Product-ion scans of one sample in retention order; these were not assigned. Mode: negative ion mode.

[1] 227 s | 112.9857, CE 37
68.9958 999
84.9907 91
100.0176 47
112.9857 45

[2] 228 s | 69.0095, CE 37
51.0066 22
51.8073 20
69.0094 999

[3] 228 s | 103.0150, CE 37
50.7492 37
59.0136 999
62.7043 36
72.3360 64
97.4113 37

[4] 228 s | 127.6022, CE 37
54.8284 999
57.7002 928
94.7421 953

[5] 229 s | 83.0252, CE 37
51.3250 11
83.0252 999

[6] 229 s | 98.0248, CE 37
50.0640 306
71.3134 775
71.3172 999
72.4179 304
77.9752 416
86.7592 360
98.0249 594

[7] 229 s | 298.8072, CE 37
54.8632 231
56.7999 239
89.0690 262
114.0202 223
118.7200 225
126.9055 999

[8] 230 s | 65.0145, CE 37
64.0067 61
65.0146 999

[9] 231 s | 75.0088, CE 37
72.9933 70
75.0089 999

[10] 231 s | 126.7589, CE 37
126.9050 999
127.0492 7

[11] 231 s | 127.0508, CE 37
126.9051 999
127.0515 9

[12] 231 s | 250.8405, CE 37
100.9462 999
126.9052 133
250.8399 121

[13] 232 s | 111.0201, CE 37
64.0192 999
68.9982 752
111.0196 795

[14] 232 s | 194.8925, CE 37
126.9052 999

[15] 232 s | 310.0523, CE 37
68.0883 128
70.9839 999
74.9750 157
102.0562 338
126.9049 242
170.0435 294
174.0766 586

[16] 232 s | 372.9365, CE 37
126.9050 999
129.5306 50
131.9692 51
154.1943 54
157.5756 56
169.4030 51
340.5466 55

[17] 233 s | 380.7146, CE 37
126.9051 999
380.7149 121

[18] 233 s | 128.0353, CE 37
54.8081 215
61.9063 270
63.6086 257
84.5658 241
85.1935 237
128.0355 999

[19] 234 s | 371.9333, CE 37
126.9050 999

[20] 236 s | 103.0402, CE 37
59.0137 999
103.0399 46

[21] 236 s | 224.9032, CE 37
126.9051 999

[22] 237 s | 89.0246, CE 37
57.3879 87
71.1773 71
89.0244 999

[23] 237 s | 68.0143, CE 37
50.0033 893
68.0141 999

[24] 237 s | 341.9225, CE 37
66.5107 45
88.9288 45
100.5482 42
126.9049 999
173.4214 51
177.7617 43
193.6058 51
200.3557 46
319.4865 50

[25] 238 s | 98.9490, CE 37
82.9542 48
98.9490 999

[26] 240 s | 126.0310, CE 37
50.0879 225
59.6629 213
61.0087 195
62.1052 228
88.5141 303
93.8766 256
126.0310 999

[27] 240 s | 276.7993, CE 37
126.9052 964
276.7995 999

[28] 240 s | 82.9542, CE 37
66.9591 82
73.1938 12
82.9542 999

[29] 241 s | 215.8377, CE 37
72.0852 23
72.0888 21
92.1084 15
126.9051 485
215.8379 999

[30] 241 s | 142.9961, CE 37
59.9319 76
75.0088 999
86.0133 66
116.0255 290

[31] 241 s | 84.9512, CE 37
57.9933 212
68.9562 40
84.9513 999

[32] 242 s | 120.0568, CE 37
70.7183 795
78.7986 745
81.4522 775
103.6671 999
108.9432 874
109.6075 751

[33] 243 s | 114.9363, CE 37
54.0418 26
73.0407 62
103.8500 23
110.1089 25
114.9362 999

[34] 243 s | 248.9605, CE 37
98.9491 999
112.9857 168
126.9051 111

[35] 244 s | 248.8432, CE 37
98.9491 999
112.9857 138
126.9052 116
248.8434 140

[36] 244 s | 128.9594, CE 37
53.1007 757
53.6174 736
53.9733 735
58.6629 865
69.3920 740
72.3470 999
72.3504 956
94.0920 752
109.8958 849
120.6673 705

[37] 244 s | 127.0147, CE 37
126.9050 999

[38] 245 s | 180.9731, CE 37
112.9857 999
154.9488 88
176.1172 87

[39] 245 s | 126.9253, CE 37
126.9052 999
127.0494 7

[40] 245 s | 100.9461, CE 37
57.0344 7
84.9513 42
100.9462 999

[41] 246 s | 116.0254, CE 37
65.0147 82
85.9208 46
89.0145 867
111.0620 47
116.0256 999

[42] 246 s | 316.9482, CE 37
55.0486 35
63.0666 38
68.9217 38
112.9858 999
126.9051 574
225.1746 39

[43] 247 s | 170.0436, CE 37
75.0606 44
102.0561 999
108.0182 46
170.0468 42

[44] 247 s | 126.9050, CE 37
126.9051 999
127.0475 5

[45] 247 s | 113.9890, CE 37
53.7011 653
59.9604 573
69.2228 606
72.6581 999
104.2962 561

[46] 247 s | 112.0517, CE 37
56.1810 51
59.7203 65
73.0756 54
80.3222 56
112.0518 999

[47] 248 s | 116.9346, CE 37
55.9930 47
68.8871 44
70.8895 44
73.0297 216
90.0099 419
106.9637 47
116.9348 999

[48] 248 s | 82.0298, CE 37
56.1234 150
62.3587 140
68.9039 127
69.1220 137
69.7593 135
71.6986 330
82.0299 999

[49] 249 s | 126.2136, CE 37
68.5675 230
72.4596 439
72.7247 243
126.2130 999

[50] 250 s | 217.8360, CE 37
71.1028 26
72.4820 53
75.4945 28
76.3412 29
86.6676 27
97.6564 30
104.7636 31
111.4779 25
126.9050 579
178.7004 30
217.8360 999

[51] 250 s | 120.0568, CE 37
59.4836 42
60.6976 43
61.5688 47
81.7556 42
85.9436 41
109.6961 60
120.0568 999

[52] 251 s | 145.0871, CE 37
52.6484 215
56.2491 257
80.4451 224
99.0813 999
107.3702 266
116.0980 238
131.4874 272

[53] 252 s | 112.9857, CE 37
50.0606 40
52.2895 45
59.1465 38
68.9958 999
72.7268 68
84.9911 157

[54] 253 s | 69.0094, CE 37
51.0068 39
58.7097 25
61.1387 24
64.5046 26
69.0095 999

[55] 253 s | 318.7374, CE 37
126.1406 36
126.9052 238
274.1992 36
318.7381 999

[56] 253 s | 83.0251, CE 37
59.8720 14
72.8859 19
83.0251 999

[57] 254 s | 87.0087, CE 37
87.0090 999

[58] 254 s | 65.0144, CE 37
64.0066 65
64.9606 5
65.0145 999
65.0671 5

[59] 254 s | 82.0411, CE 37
59.0328 761
75.9284 730
82.0413 999

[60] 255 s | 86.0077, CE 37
60.2902 385
79.0311 445
86.0076 999

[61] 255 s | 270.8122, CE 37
126.9050 999

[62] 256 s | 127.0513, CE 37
126.9050 999
127.0481 7

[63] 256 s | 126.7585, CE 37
126.9050 999
127.0489 10

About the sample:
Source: Mus musculus
Mass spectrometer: Thermo Q Exactive Plus Orbitrap
Preparation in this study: Hepatocytes extracted on dry ice with 80:20 methanol:water, dried, reconstituted in acetonitrile:methanol:water; mixed mode HILICpak VT50 2D column, Q Exactive Plus, negative ESI, full MS 65-975 m/z.
Material: primary hepatocytes
Genotype: GLS2 knockout
Treatment: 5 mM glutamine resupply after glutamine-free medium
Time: 60 min after glutamine
Sample: chromatography: Other; HILICpak VT50 2D column (150 mm x 2.0 mm, 5 µm particle size, Shodex, Japan)
Dataset: GLS2KO vs WT mouse hepatocytes
